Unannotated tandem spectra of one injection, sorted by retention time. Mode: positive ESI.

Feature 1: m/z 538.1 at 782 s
282.6 (100)
299.6 (36)
281.6 (33)
538.1 (32)
283.6 (20)
300.6 (8)
537.9 (7)
173.5 (5)

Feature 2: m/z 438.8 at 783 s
239.4 (100)
89.1 (75)
240.4 (75)
133.2 (50)
134.2 (19)
379.7 (13)
90.2 (13)
177.3 (10)
422.8 (10)
241.4 (9)
95.2 (6)
121.2 (6)
109.2 (5)
151.2 (5)
71.2 (4)
391.7 (4)
178.3 (4)
195.3 (4)
135.2 (4)

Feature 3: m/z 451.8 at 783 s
239.4 (100)
89.1 (78)
451.8 (64)
133.2 (60)
173.5 (14)
407.7 (11)
177.3 (11)
317.5 (9)
109.2 (9)
71.2 (9)
451.7 (8)
155.2 (7)
151.2 (6)
163.3 (6)
95.2 (6)
83.2 (5)
123.2 (5)
85.2 (5)
451.8 (5)
149.2 (5)
87.1 (4)
435.8 (4)
401.7 (3)
411.7 (3)

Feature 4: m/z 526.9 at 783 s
327.5 (100)
89.1 (72)
133.2 (66)
527.0 (20)
177.3 (17)
328.5 (13)
509.9 (11)
283.5 (6)
221.4 (4)
134.2 (4)
239.4 (4)
510.9 (4)

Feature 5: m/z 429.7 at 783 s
429.7 (100)
363.6 (11)
429.7 (9)
331.6 (6)
399.7 (5)
381.6 (3)
303.5 (3)
95.2 (2)
109.2 (2)
313.5 (2)
141.2 (2)
335.6 (2)
411.7 (2)
349.6 (2)
121.2 (1)
81.2 (1)
285.5 (1)
363.6 (1)
345.6 (1)
123.2 (1)
413.7 (1)
389.7 (1)
395.7 (1)
429.7 (1)
395.7 (1)

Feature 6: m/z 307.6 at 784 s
307.5 (100)
95.2 (99)
81.2 (87)
109.2 (80)
69.1 (60)
307.6 (48)
123.2 (47)
83.2 (41)
121.2 (41)
107.2 (39)
67.1 (39)
173.5 (37)
135.3 (32)
97.2 (29)
125.2 (29)
289.5 (28)
185.1 (13)
91.1 (9)

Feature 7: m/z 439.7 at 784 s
239.4 (100)
89.1 (80)
133.2 (68)
240.4 (60)
439.7 (48)
134.2 (17)
90.2 (16)
109.2 (16)
422.8 (14)
95.2 (13)
439.9 (10)
177.3 (10)
107.2 (10)
83.2 (9)
121.2 (9)
135.3 (9)
379.7 (9)
71.2 (8)
69.1 (8)
137.3 (8)
375.7 (7)
439.7 (6)
405.7 (5)
391.7 (5)
407.7 (4)

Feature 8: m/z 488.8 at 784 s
407.7 (100)
109.2 (84)
389.7 (82)
255.4 (69)
95.2 (68)
439.7 (58)
81.2 (54)
121.2 (52)
421.7 (50)
69.1 (48)
375.6 (47)
135.3 (46)
227.4 (44)
269.4 (44)
241.4 (40)
123.2 (37)
83.2 (37)
329.6 (36)
153.2 (36)
97.2 (35)
371.7 (32)
471.8 (30)
440.7 (29)
488.8 (28)
425.7 (27)
408.7 (24)
453.8 (21)

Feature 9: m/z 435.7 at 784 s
239.4 (100)
89.1 (50)
133.2 (42)
421.8 (14)
177.3 (8)
195.3 (5)
71.2 (4)
151.2 (4)
109.2 (3)
83.2 (3)

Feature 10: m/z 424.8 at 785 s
407.7 (100)
89.1 (97)
133.2 (63)
239.4 (49)
71.2 (24)
408.7 (20)
85.2 (19)
177.3 (14)
130.2 (10)
257.5 (9)
151.2 (5)
195.3 (5)
240.4 (5)
73.1 (4)
301.6 (4)
97.2 (4)

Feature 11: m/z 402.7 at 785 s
321.6 (100)
353.6 (79)
307.6 (60)
303.5 (56)
95.2 (36)
109.2 (24)
81.2 (23)
275.5 (22)
322.6 (19)
293.5 (17)
354.6 (16)
123.2 (13)
335.6 (13)
308.6 (12)
371.6 (12)
121.2 (11)
385.7 (10)
372.7 (3)

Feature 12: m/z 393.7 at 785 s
393.7 (100)
195.3 (48)
89.1 (26)
133.2 (15)
377.7 (8)
363.7 (8)
393.7 (6)
71.2 (4)
151.2 (4)
109.2 (3)
361.6 (3)
177.3 (3)
85.2 (3)
95.2 (3)
123.2 (2)
121.2 (2)
103.1 (2)
393.6 (2)
81.2 (2)
69.1 (2)
135.3 (2)

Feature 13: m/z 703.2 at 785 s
89.1 (100)
133.2 (98)
503.8 (76)
703.2 (48)
177.3 (29)
504.8 (24)
87.1 (10)
130.2 (9)
221.4 (7)
134.2 (7)
283.5 (4)
459.7 (4)
90.2 (4)
415.7 (3)
178.3 (3)
131.2 (3)

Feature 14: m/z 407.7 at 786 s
407.7 (100)
89.1 (31)
133.2 (17)
195.3 (14)
216.3 (10)
215.3 (10)
71.2 (8)
239.4 (6)
363.7 (6)
246.4 (5)
85.2 (5)
177.3 (4)
245.4 (3)
407.7 (3)
407.7 (3)
149.2 (3)
173.5 (2)
83.2 (2)
151.2 (2)
95.2 (2)
69.1 (2)
375.7 (1)

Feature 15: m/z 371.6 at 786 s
307.5 (100)
95.2 (75)
289.5 (65)
109.2 (59)
325.6 (58)
81.2 (58)
321.6 (56)
303.5 (54)
305.5 (42)
121.2 (39)
279.5 (34)
69.1 (33)
107.2 (33)
135.3 (33)
371.6 (32)
67.1 (32)
355.4 (14)
285.3 (14)

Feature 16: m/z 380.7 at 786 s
89.1 (100)
363.7 (97)
195.3 (56)
133.2 (45)
71.2 (25)
364.7 (21)
85.2 (17)
177.3 (11)
130.2 (11)
151.2 (7)
257.5 (6)
107.2 (4)
196.3 (4)
73.1 (3)

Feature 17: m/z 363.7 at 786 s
89.1 (100)
133.2 (37)
195.3 (31)
71.2 (22)
85.2 (16)
363.7 (15)
177.3 (7)
151.2 (6)
107.2 (5)
73.1 (3)

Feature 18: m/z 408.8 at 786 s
195.3 (100)
408.7 (96)
89.1 (60)
133.2 (37)
363.7 (19)
359.6 (11)
95.2 (10)
71.2 (10)
377.6 (10)
85.2 (9)
408.7 (9)
408.8 (9)
81.2 (9)
177.3 (8)
121.2 (8)
196.3 (7)
345.6 (7)
133.2 (7)
209.4 (6)
119.2 (6)
408.7 (5)
364.7 (5)
391.7 (4)
146.9 (3)

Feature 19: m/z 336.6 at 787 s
89.1 (100)
151.2 (81)
319.6 (47)
133.2 (30)
71.2 (28)
85.2 (20)
130.2 (10)
320.6 (7)
107.2 (5)
173.5 (4)
257.5 (3)
152.3 (3)

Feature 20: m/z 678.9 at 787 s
149.2 (100)
481.8 (41)
387.5 (19)
313.6 (14)
311.6 (14)
243.4 (13)
482.8 (11)
661.9 (10)
589.8 (9)
150.2 (9)
123.2 (7)
173.5 (6)
662.9 (6)
203.3 (6)
245.4 (6)
221.3 (5)
187.3 (4)
388.5 (4)
95.2 (3)

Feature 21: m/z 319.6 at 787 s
89.1 (100)
151.2 (48)
71.2 (33)
133.2 (21)
85.2 (20)
130.2 (11)
107.2 (5)

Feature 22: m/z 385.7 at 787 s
385.7 (100)
95.2 (14)
109.2 (11)
81.2 (9)
144.2 (7)
123.2 (7)
303.5 (7)
307.6 (6)
176.3 (6)
173.5 (5)
371.6 (5)
121.2 (5)
67.1 (4)
385.6 (4)
337.6 (4)
69.1 (4)
137.3 (4)

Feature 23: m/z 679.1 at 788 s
149.2 (100)
481.8 (72)
311.6 (37)
313.6 (24)
482.8 (24)
243.4 (22)
150.2 (17)
245.4 (17)
387.5 (15)
123.2 (11)
590.8 (10)
662.9 (10)
388.5 (10)
187.3 (8)
589.8 (7)
312.6 (7)
203.3 (6)
314.6 (6)
679.1 (5)
221.3 (5)
109.2 (4)
169.3 (4)
151.2 (4)
173.5 (4)
661.9 (3)

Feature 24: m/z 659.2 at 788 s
133.2 (100)
89.1 (93)
459.7 (91)
659.2 (52)
177.3 (34)
460.7 (21)
130.2 (8)
221.4 (6)
87.1 (6)
134.2 (5)
371.6 (4)
415.7 (4)
90.2 (4)
283.5 (4)
131.2 (4)
173.5 (3)

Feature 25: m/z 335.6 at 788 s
89.1 (100)
151.2 (88)
319.6 (57)
133.2 (33)
71.2 (24)
303.5 (23)
85.2 (18)
335.6 (7)
275.5 (5)
257.5 (4)
304.5 (4)
107.2 (3)
95.2 (3)
69.1 (3)
109.2 (3)
81.2 (3)

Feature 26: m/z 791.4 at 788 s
133.2 (100)
89.1 (73)
591.9 (68)
791.4 (67)
177.3 (35)
592.9 (29)
173.5 (22)
87.1 (12)
130.2 (11)
221.4 (10)
134.2 (7)
353.6 (6)
131.2 (6)
90.2 (5)
341.6 (5)
175.3 (4)
547.9 (4)
568.6 (4)
447.3 (4)
598.7 (4)
193.8 (4)
283.5 (4)
162.2 (3)
196.7 (3)
118.6 (3)

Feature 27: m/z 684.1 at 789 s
684.1 (100)
497.8 (13)
495.8 (8)
429.5 (7)
359.4 (7)
683.9 (6)
173.5 (5)
109.2 (5)
81.2 (5)
135.3 (5)
121.2 (4)
146.8 (4)
146.9 (4)
648.0 (4)
119.2 (3)
240.6 (3)
205.3 (3)
146.8 (3)
481.7 (3)
123.2 (3)
472.1 (3)
92.8 (3)
479.5 (3)
107.2 (3)
215.3 (3)
234.0 (3)
228.5 (3)
95.5 (3)

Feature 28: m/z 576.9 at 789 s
577.0 (100)
173.5 (51)
173.5 (44)
413.7 (32)
576.9 (30)
95.2 (19)
121.2 (18)
109.2 (18)
133.2 (17)
115.2 (17)
89.1 (16)
541.8 (15)
83.2 (15)
135.3 (14)
137.2 (14)
107.2 (13)
81.2 (13)
153.2 (13)
163.3 (12)
123.2 (12)
414.7 (11)
153.2 (10)
210.2 (9)
500.5 (8)
90.9 (8)
297.8 (8)

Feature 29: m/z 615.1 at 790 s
133.2 (100)
89.1 (98)
415.7 (91)
615.1 (37)
177.3 (28)
416.7 (20)
130.2 (9)
87.1 (5)
221.4 (5)
90.2 (5)
327.5 (5)
134.2 (4)
371.6 (4)
173.5 (4)

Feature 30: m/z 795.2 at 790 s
173.5 (100)
237.3 (85)
293.5 (38)
209.3 (31)
294.5 (19)
173.6 (19)
795.2 (18)
778.2 (15)
660.1 (13)
341.0 (13)
238.4 (12)
766.2 (12)
746.2 (12)
344.4 (11)
178.8 (11)
459.5 (11)
288.9 (11)
186.0 (10)
240.1 (10)
143.3 (10)
184.1 (9)
183.7 (9)
191.8 (9)
194.9 (9)
190.5 (9)
126.4 (8)
173.6 (8)
141.6 (8)

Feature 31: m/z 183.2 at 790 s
119.1 (100)
114.1 (99)
142.1 (75)
101.1 (30)
60.0 (28)
155.1 (22)
57.0 (20)
132.1 (17)
142.1 (13)
73.0 (8)
173.5 (8)
146.8 (7)
160.1 (7)
98.1 (7)
183.2 (6)
146.9 (5)
61.6 (5)
124.6 (5)
78.3 (5)
101.3 (4)
109.2 (4)
183.2 (4)
122.1 (4)
129.1 (4)
68.2 (4)
91.0 (4)
124.4 (4)
84.3 (4)

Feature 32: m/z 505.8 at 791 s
505.9 (100)
505.8 (36)
173.5 (24)
109.2 (11)
227.4 (10)
107.2 (8)
505.9 (8)
81.2 (8)
123.2 (7)
465.8 (7)
135.3 (7)
133.2 (7)
123.2 (7)
95.2 (7)
179.3 (6)
147.3 (6)
125.2 (6)
97.2 (6)
149.3 (6)
111.2 (6)
487.8 (5)
465.7 (5)
411.7 (4)
471.8 (4)
439.7 (4)
488.8 (4)
489.8 (4)
457.7 (4)

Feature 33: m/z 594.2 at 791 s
310.6 (100)
594.2 (35)
327.7 (31)
309.6 (31)
311.6 (22)
328.7 (6)
594.0 (4)
593.9 (4)
173.5 (3)

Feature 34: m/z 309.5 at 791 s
277.5 (100)
151.3 (30)
81.2 (27)
93.2 (22)
69.1 (21)
59.1 (21)
107.2 (21)
67.1 (18)
95.1 (17)
161.3 (15)
125.2 (14)
95.2 (14)
173.5 (14)
81.1 (12)
203.3 (12)
109.2 (11)
147.3 (11)

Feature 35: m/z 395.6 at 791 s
195.3 (100)
395.7 (88)
89.1 (65)
196.3 (57)
378.7 (35)
133.2 (30)
109.2 (20)
69.1 (16)
173.5 (16)
95.2 (16)
137.2 (15)
90.2 (15)
395.6 (13)
83.2 (12)
81.2 (11)
121.2 (11)
97.2 (11)
149.3 (10)

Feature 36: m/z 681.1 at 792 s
313.6 (100)
483.8 (93)
245.4 (80)
227.4 (62)
484.9 (37)
189.3 (24)
314.6 (24)
125.2 (14)
246.4 (10)
228.4 (10)
97.2 (9)
171.3 (5)
173.5 (5)
83.2 (4)
95.2 (3)

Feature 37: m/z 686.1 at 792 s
686.1 (100)
497.8 (15)
429.6 (8)
498.8 (6)
173.5 (4)
313.6 (2)
430.6 (1)
97.1 (1)
85.1 (1)
95.2 (1)
211.3 (1)
523.9 (1)
115.2 (1)
91.1 (1)
103.1 (1)

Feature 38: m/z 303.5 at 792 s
303.5 (100)
275.5 (29)
303.6 (17)
121.2 (14)
113.2 (14)
107.2 (13)
191.3 (10)
109.2 (9)
67.1 (9)
163.3 (8)
81.2 (8)
95.2 (8)
135.3 (7)
173.5 (7)
161.3 (7)
179.3 (7)
146.8 (6)
258.1 (5)
146.9 (5)
110.8 (5)
202.2 (5)
124.0 (5)
101.1 (4)

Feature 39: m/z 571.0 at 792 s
89.1 (100)
133.2 (86)
372.6 (84)
371.6 (60)
177.3 (25)
134.2 (23)
373.6 (21)
90.2 (16)
130.2 (11)
178.3 (11)
173.5 (7)
555.0 (5)
283.5 (4)
173.5 (4)
221.4 (4)
87.1 (4)
284.5 (4)

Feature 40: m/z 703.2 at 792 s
89.1 (100)
133.2 (85)
503.8 (70)
703.2 (46)
177.3 (26)
504.8 (19)
87.1 (9)
134.2 (6)
221.4 (6)
131.2 (4)
173.5 (4)
283.5 (3)
90.2 (3)
178.3 (3)
265.4 (3)
309.5 (3)

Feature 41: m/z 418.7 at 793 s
203.3 (100)
245.4 (56)
125.2 (45)
387.7 (45)
189.3 (37)
231.4 (28)
97.2 (28)
217.4 (28)
185.3 (22)
149.3 (21)
259.4 (20)
83.2 (19)
167.3 (16)
107.2 (15)
401.7 (15)
139.2 (14)
135.3 (14)
153.2 (14)
388.7 (8)

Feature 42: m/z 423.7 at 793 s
423.7 (100)
239.4 (48)
423.4 (43)
89.1 (28)
133.2 (24)
423.7 (15)
407.7 (8)
423.6 (5)
109.2 (5)
173.5 (4)
127.2 (4)
177.3 (4)
95.2 (4)
87.1 (4)
69.1 (3)
195.3 (3)
391.7 (3)
151.2 (3)
149.2 (3)
71.2 (3)
81.2 (3)
250.4 (3)

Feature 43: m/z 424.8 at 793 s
239.4 (100)
89.1 (61)
133.2 (53)
424.7 (18)
407.7 (15)
240.4 (10)
177.3 (10)
195.3 (8)
424.4 (7)
151.2 (6)
343.5 (4)
109.2 (4)
71.2 (4)
424.7 (4)
410.4 (4)
69.1 (3)
375.7 (3)
95.2 (3)
408.7 (3)

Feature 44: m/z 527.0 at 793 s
327.5 (100)
133.2 (75)
89.1 (72)
328.5 (20)
177.3 (19)
527.0 (14)
130.2 (7)
527.0 (6)
283.5 (6)
134.2 (5)
239.4 (5)
509.9 (4)
221.4 (4)

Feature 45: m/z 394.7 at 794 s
195.3 (100)
89.1 (55)
133.2 (33)
394.7 (18)
377.7 (9)
151.2 (7)
117.2 (6)
196.3 (6)
71.2 (6)
177.3 (6)
107.2 (4)
85.2 (3)
69.1 (3)

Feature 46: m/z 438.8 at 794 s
239.4 (100)
89.1 (51)
133.2 (43)
240.4 (8)
177.3 (7)
421.8 (5)
151.2 (5)
195.3 (4)

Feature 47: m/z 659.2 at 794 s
89.1 (100)
133.2 (100)
459.7 (82)
659.2 (48)
177.3 (30)
460.7 (19)
130.2 (9)
87.1 (7)
221.4 (7)
134.2 (6)
415.7 (5)
90.2 (4)
173.5 (4)
371.6 (4)
131.2 (4)
283.5 (4)
642.1 (3)

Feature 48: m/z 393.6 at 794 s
195.3 (100)
393.7 (91)
89.1 (46)
133.2 (26)
69.1 (8)
377.7 (8)
117.2 (8)
151.2 (6)
177.3 (5)
71.2 (5)
199.3 (5)
265.4 (4)
237.4 (4)
173.3 (4)
107.2 (4)
173.5 (4)
85.2 (3)
109.2 (3)

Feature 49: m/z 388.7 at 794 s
325.6 (100)
307.5 (94)
339.6 (36)
279.5 (28)
289.5 (23)
326.6 (20)
95.2 (20)
251.5 (19)
308.5 (18)
111.2 (16)
109.2 (11)
135.3 (11)
81.2 (11)
121.2 (9)
261.5 (9)
340.6 (8)
149.2 (3)

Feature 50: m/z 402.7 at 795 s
307.6 (100)
353.6 (80)
321.6 (74)
303.5 (64)
339.6 (57)
95.2 (52)
275.5 (42)
81.2 (38)
109.2 (29)
293.5 (26)
123.2 (22)
308.6 (22)
135.3 (21)
67.1 (20)
354.6 (19)
277.5 (18)
385.7 (8)

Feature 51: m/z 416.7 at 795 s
367.6 (100)
321.6 (57)
335.6 (43)
317.6 (42)
95.2 (41)
307.6 (37)
109.2 (32)
215.4 (31)
349.6 (31)
201.3 (30)
123.2 (29)
353.6 (29)
229.4 (24)
81.2 (23)
289.5 (22)
121.2 (20)
368.7 (19)
399.7 (18)
385.7 (7)

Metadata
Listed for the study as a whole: Synechococcus, environmental samples
Instrument: Orbitrap ID-X
Method: Orbitrap ID-X, positive mode, MS2
Extract: PPL solid-phase extraction
Data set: DOM Interlab-LCMS 2021 - lab13
